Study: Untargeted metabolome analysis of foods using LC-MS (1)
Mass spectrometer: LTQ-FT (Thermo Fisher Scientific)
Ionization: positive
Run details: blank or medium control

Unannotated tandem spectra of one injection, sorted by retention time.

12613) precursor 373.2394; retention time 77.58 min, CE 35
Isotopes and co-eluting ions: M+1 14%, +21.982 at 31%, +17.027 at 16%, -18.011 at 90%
strong (>30%): 355.3087
medium (5-30%): 156.9039 172.9108 281.1984 312.9926 327.9716 337.1965
weak (<5%): 243.0335 332.1725 334.9563 339.3189

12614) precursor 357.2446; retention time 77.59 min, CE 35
strong (>30%): 339.2320
medium (5-30%): 245.1776 263.2176

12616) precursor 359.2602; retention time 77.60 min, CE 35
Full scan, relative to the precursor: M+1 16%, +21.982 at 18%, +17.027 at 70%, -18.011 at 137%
strong (>30%): 341.2139
medium (5-30%): 251.2479 265.2996 323.2292

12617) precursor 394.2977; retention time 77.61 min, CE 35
strong (>30%): 101.0799 376.3047 377.2146
medium (5-30%): 123.1138 177.9832 239.2143 358.1366

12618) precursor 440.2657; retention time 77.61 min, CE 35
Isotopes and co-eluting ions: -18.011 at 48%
strong (>30%): 421.8531 422.4602
medium (5-30%): 145.0663 231.1675 253.0609 277.2136 281.2203 330.1987 347.7633 353.3486 371.0812 383.9092 394.2588 398.8816 404.2102 412.1523 424.8672
weak (<5%): 132.8676 404.8587

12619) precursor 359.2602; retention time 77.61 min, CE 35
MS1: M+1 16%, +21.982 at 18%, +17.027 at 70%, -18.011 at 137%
strong (>30%): 252.0907 275.1353 342.1930
medium (5-30%): 132.9878 148.9892 155.0322 183.1602 193.2207 207.0895 223.1043 235.2303 240.9016 251.2594 257.1818 265.3328 293.1499 307.2440 311.1014 339.3668 341.3464 343.1785 351.1258

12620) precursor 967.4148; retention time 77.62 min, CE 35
strong (>30%): 818.6220 936.1401
medium (5-30%): 404.4701 525.5972 949.5294

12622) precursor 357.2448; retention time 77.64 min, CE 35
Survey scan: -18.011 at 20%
strong (>30%): 251.1858 341.2304
medium (5-30%): 265.2473

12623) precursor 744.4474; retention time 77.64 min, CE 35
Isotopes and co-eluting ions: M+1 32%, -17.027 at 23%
strong (>30%): 727.3316
medium (5-30%): 293.2125 311.1491 312.9312 321.2532 366.8836 403.1497 489.2220 535.5796 570.5566 620.5588 623.2795 700.1459 716.6607 726.6954
weak (<5%): 447.3922 683.5047

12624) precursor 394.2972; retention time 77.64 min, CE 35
strong (>30%): 189.1371 204.8736 250.7256 313.0424 341.3468 345.2970 354.1535 377.2318
medium (5-30%): 120.9529 149.1249 154.9967 220.1848 224.2483 256.9924 267.2916 280.7726 315.8924 358.7740 361.4411 363.4149 374.7710 376.3967

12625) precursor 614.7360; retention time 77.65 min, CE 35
strong (>30%): 329.0063 399.9272 471.8297 485.3215 508.4556 570.7831 596.2040 597.3813 599.7865
medium (5-30%): 219.2365 295.3247 321.9946 330.3376 339.4127 342.2736 406.3818 416.2240 495.7121 536.7621 578.1586 579.3447 605.5181

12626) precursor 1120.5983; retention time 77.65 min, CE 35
strong (>30%): 666.6912 829.9803 1101.6506
medium (5-30%): 1074.1239

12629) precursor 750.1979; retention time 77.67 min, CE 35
strong (>30%): 412.9636 731.4253 732.5063
medium (5-30%): 233.1065 492.3995 551.3630 621.6456 624.4998 669.0289

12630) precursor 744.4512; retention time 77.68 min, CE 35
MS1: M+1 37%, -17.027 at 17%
strong (>30%): 727.2613
medium (5-30%): 437.4324 441.3843 445.1703 521.3666 623.1722 696.5907
weak (<5%): 268.6985 447.0876 519.5606 688.3250 731.6697

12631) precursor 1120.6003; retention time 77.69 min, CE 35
strong (>30%): 1024.6948 1050.7495 1102.6338
medium (5-30%): 1071.4913

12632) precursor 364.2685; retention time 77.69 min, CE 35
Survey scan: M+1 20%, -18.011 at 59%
strong (>30%): 295.9626 347.2617
medium (5-30%): 108.8505 112.1279 140.9023 155.9648 178.9593 209.2272 212.0002 221.1995 249.1873 271.9431 278.9606 291.2994 305.2250 307.1817 315.8830 324.2673 331.2269 341.2294 351.2920 355.7105

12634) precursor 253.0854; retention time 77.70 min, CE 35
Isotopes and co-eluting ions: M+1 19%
strong (>30%): 151.0177 197.0298 211.2117 217.1763 225.2429 235.0631 238.1080
medium (5-30%): 82.9211 99.0247 128.9680 152.0643 166.9563 170.1695 179.1279 183.0611 190.9125 207.0267 210.1288 231.8415
weak (<5%): 103.1415

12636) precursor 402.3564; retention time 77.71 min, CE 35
strong (>30%): 353.0825 385.2089
medium (5-30%): 149.1965 172.1725 205.1824 228.8820 261.7684 264.2220 275.0834 307.0757 314.2758 325.3521 330.2585 335.2519 339.3342 359.3354 366.1332 367.2500 371.1248
weak (<5%): 278.1872

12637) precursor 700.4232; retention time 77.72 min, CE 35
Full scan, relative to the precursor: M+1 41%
strong (>30%): 683.2104 684.3223
medium (5-30%): 269.2023 299.0270 339.2539 357.1331 445.4725 474.2460 489.0165 529.2833 579.1484 580.4711 657.2625
weak (<5%): 447.3953 539.4793 543.1493

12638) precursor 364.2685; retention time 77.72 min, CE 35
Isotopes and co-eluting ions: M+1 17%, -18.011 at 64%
strong (>30%): 179.1192 190.1081 253.2939 277.9100 321.0003 347.2702 351.3078
medium (5-30%): 131.0426 171.8860 206.9855 263.1757 280.2374 313.8498 321.8920

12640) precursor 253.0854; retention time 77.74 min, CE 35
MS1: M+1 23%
strong (>30%): 151.0573 235.1129
medium (5-30%): 152.0096 166.9834 178.9058 185.0239 196.9828 211.0413 217.1291 218.1626 225.2278 243.7570
weak (<5%): 189.1187 208.0567 237.9311

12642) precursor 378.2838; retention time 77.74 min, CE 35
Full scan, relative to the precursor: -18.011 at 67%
strong (>30%): 342.8906 360.1432 361.1317
medium (5-30%): 133.0287 134.9676 141.0916 144.9989 151.0554 159.1150 193.2468 205.2233 209.1639 211.2699 243.1218 287.2157 291.6964 293.1988 329.0367 333.2507 348.3805 356.0557 357.3573

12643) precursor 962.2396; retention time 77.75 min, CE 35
strong (>30%): 633.2325 743.4621 953.0805
medium (5-30%): 557.4020 955.1711

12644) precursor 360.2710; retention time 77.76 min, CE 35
strong (>30%): 275.2547 293.2975 329.0566 341.7395 342.3830 343.1163
medium (5-30%): 150.9592 165.1228 183.1236 193.0813 195.2279 207.1196 211.1093 225.0493 241.3050 251.1045 253.2368 257.2104 295.1308 307.2529 310.9914 351.3164

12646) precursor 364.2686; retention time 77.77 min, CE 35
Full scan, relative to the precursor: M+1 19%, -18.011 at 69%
strong (>30%): 346.2577
medium (5-30%): 108.9551 127.0205 147.0050 160.9893 172.9450 174.7841 177.1334 211.2502 242.9468 277.3200 281.1026 296.9982 312.1369 316.9148 319.7763 344.1823 347.2526 354.4087
weak (<5%): 112.8706 134.9244 225.2729

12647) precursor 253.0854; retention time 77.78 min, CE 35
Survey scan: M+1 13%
strong (>30%): 150.9055 235.0602
medium (5-30%): 136.8626 153.1012 160.9721 170.9796 173.1562 197.1994 217.2006 225.2578 237.8904 251.1442
weak (<5%): 152.0146 166.9123

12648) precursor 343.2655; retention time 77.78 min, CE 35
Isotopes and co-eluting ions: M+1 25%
strong (>30%): 325.2434

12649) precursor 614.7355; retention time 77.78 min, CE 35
strong (>30%): 338.3041 509.9101 537.3556 541.9244 551.2576 582.4299 583.1863 595.8270 596.6003 597.3662 604.9493
medium (5-30%): 213.0058 567.8708 569.1391

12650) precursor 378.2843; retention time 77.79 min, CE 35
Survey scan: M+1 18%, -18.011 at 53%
strong (>30%): 343.2531 360.0580 361.1759
medium (5-30%): 122.9353 126.9726 129.1270 144.9702 147.1029 149.1203 151.0312 153.0836 182.8987 185.0358 191.1697 193.1882 218.1181 225.8716 258.9823 288.8825 292.0793
weak (<5%): 154.0481 344.0709

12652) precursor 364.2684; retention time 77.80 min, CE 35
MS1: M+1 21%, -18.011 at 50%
strong (>30%): 318.7357 319.7650 345.9916
medium (5-30%): 113.0146 121.0473 132.9157 144.9835 149.1614 152.9205 157.1942 158.9945 161.0814 195.1372 197.0502 201.2254 223.8384 234.1967 283.8924 293.2689 320.7578 329.0840 346.9986

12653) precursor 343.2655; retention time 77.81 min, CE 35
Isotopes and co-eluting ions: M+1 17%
strong (>30%): 325.2567

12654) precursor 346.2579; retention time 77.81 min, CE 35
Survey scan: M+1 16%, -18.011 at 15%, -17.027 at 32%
strong (>30%): 295.2094 310.1769 328.3013
medium (5-30%): 155.1430 175.1662 197.2018 211.1459 227.0558 239.0168 241.1943 249.2720 251.1559 253.0925 261.2180 267.0194 281.1694 293.2756 297.3010 311.0079 315.2357 329.0658 337.9989

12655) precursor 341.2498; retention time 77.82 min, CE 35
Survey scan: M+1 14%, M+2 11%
strong (>30%): 323.2152

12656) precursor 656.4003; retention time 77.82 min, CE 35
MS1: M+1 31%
strong (>30%): 639.2516
medium (5-30%): 595.3210 638.6091
weak (<5%): 313.2606 352.8494

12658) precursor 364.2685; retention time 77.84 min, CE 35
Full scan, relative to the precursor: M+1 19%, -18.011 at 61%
strong (>30%): 346.1208
medium (5-30%): 135.0425 140.8727 143.1109 169.1017 187.9024 188.9147 192.1677 237.2225 273.0911 277.1640 315.0842 320.1307 320.8770 323.0317 328.2978 328.9951 336.3133 339.9779 344.3828 347.2343 360.3498

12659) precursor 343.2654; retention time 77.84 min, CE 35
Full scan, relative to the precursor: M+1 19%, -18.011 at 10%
strong (>30%): 325.2477

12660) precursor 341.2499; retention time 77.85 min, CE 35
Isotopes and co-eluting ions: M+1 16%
strong (>30%): 323.2900
weak (<5%): 247.3068

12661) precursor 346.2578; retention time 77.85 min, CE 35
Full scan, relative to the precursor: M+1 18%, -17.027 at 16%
strong (>30%): 275.2258 295.1272 310.3021 310.9680 327.6751 328.2846 328.8906
medium (5-30%): 138.0687 156.9536 163.1056 183.0966 194.9513 207.0283 225.0123 235.2147 241.2176 250.8983 252.9893 293.2377 297.0428 300.1370 315.0297

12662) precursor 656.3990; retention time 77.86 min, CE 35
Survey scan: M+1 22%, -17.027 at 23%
strong (>30%): 639.3813
medium (5-30%): 533.2890 535.3928
weak (<5%): 313.0670 551.4894 638.2226

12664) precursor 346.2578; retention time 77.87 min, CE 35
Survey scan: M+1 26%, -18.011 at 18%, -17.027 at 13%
strong (>30%): 226.9084 238.9915 275.3401 293.2737 295.0659 310.8667 328.1525 329.0518
medium (5-30%): 113.0912 122.0972 122.9688 137.1088 148.9230 196.9048 209.1949 213.1797 221.0851 231.2296 253.1418 255.3221 256.9691 315.1555

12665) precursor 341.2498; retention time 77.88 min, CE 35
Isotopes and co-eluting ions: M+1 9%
strong (>30%): 323.2291
weak (<5%): 305.2950

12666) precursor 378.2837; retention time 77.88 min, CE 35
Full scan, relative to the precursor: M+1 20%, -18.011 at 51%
strong (>30%): 342.7101 360.2564 361.0386
medium (5-30%): 123.0578 129.0884 145.0501 154.9420 179.0416 207.1541 227.1266 228.9765 230.7820 289.1229 296.9843 311.3290 315.2885 320.0526 328.1138 329.1768 331.7684 333.0775 343.4035

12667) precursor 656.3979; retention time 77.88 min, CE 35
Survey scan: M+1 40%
strong (>30%): 639.2984
weak (<5%): 353.1423

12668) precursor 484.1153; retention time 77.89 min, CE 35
strong (>30%): 448.1058 448.7188 449.3448 466.2736
medium (5-30%): 273.9890 315.7766 324.9403 328.0917 342.2411 349.3670 371.0838 375.0644 391.3930 424.4461 430.8153 435.1676 438.8109 447.3991 454.9278 461.0100 465.3567 467.0185

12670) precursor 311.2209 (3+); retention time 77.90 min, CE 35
strong (>30%): 293.1649
medium (5-30%): 253.0977 275.2620
weak (<5%): 211.2259

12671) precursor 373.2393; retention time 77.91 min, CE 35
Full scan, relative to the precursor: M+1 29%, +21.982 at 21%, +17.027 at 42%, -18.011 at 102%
strong (>30%): 355.3058
medium (5-30%): 257.1316 265.3060 279.0775 281.3015 285.3277 327.2705 337.1014
weak (<5%): 261.2322 271.1544

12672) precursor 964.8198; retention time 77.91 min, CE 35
strong (>30%): 419.8903
medium (5-30%): 598.8602 703.1759 721.9999 848.0410 927.9595 955.7059

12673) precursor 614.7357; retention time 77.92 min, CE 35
strong (>30%): 499.3060 530.4449 596.2424 597.3610
medium (5-30%): 179.0813 223.8605 249.1179 289.2190 293.3026 328.8414 334.0362 363.9605 396.1602 403.0680 486.1437 502.1237 507.3900 536.0842 561.3804 572.1378 583.2783 599.8522

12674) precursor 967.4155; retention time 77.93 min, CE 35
strong (>30%): 564.2943 682.3404 691.8724 904.7339
medium (5-30%): 794.1505

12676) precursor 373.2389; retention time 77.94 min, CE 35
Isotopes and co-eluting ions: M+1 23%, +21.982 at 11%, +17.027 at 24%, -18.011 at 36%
strong (>30%): 355.4167
medium (5-30%): 130.0693 183.1116 197.0779 200.9633 228.9350 242.7483 265.0611 281.1376 309.2921 319.1251 319.8723 335.4049 337.3632 345.1252 364.0284 364.9008
weak (<5%): 161.1197 188.8285 214.9116 285.1247 332.2962

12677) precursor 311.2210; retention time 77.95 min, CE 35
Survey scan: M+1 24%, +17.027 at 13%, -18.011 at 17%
strong (>30%): 293.1618
medium (5-30%): 225.1587 239.1091 253.0978 275.2419
weak (<5%): 210.9785

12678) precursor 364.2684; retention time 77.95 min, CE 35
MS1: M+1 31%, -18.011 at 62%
strong (>30%): 347.2317
medium (5-30%): 150.0244 219.1331 267.0703 280.3058 286.9373 293.1263 305.2285 316.2356 319.2683 320.7817 323.3748 337.2105 348.0977 349.3861 356.0749
weak (<5%): 125.1451 265.1335 310.3409 339.1581

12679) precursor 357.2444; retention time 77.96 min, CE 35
strong (>30%): 338.8344
medium (5-30%): 187.2017 215.0479 229.1351 245.1625 269.0937 311.2277 315.3558 316.0657 321.2693 341.0521 353.3672
weak (<5%): 160.9926 168.8527 240.9657 309.1542 316.8690 326.0326 333.9903

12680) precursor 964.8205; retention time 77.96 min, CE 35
strong (>30%): 771.3076 796.6964 860.8958 873.9587 923.6895
medium (5-30%): 546.5840 660.4424 693.9609 748.5265 830.4494 946.4024

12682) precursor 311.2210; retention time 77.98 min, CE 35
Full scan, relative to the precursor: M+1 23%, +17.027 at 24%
strong (>30%): 293.1892
medium (5-30%): 225.1839 251.1564 253.1425 275.2768

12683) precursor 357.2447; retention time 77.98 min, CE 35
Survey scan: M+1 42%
strong (>30%): 341.2407
medium (5-30%): 251.2603

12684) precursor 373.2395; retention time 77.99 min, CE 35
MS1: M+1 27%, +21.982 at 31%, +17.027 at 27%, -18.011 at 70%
strong (>30%): 279.0032 281.2905 355.3358
medium (5-30%): 157.0584 167.0230 197.2100 243.1504 253.2565 267.2277 269.0132 273.1098 280.3417 285.2728 313.2279 328.7355 337.3504 351.9910 354.7160
weak (<5%): 161.1897 216.8739 256.9913 327.3568

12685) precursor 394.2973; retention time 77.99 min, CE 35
strong (>30%): 341.1689 377.2305
medium (5-30%): 168.9162 177.1236 178.8940 185.1412 207.7562 247.1891 256.7265 283.0807 322.0399 342.3907 353.1578 358.2692 359.4379 371.1032 376.2635
weak (<5%): 252.0762 351.1558

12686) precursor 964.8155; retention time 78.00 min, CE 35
strong (>30%): 452.0976 626.3898 954.7228
medium (5-30%): 685.4167

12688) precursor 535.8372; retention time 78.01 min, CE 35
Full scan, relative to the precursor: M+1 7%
strong (>30%): 349.3406 361.1764 429.4667 517.5125 526.3423
medium (5-30%): 166.8709 196.9579 326.0338 337.0023 340.3906 357.1542 365.1101 396.1512 436.8223 490.7570 492.5684 498.2879 501.4751 505.4561 516.6768 520.0819 534.2275
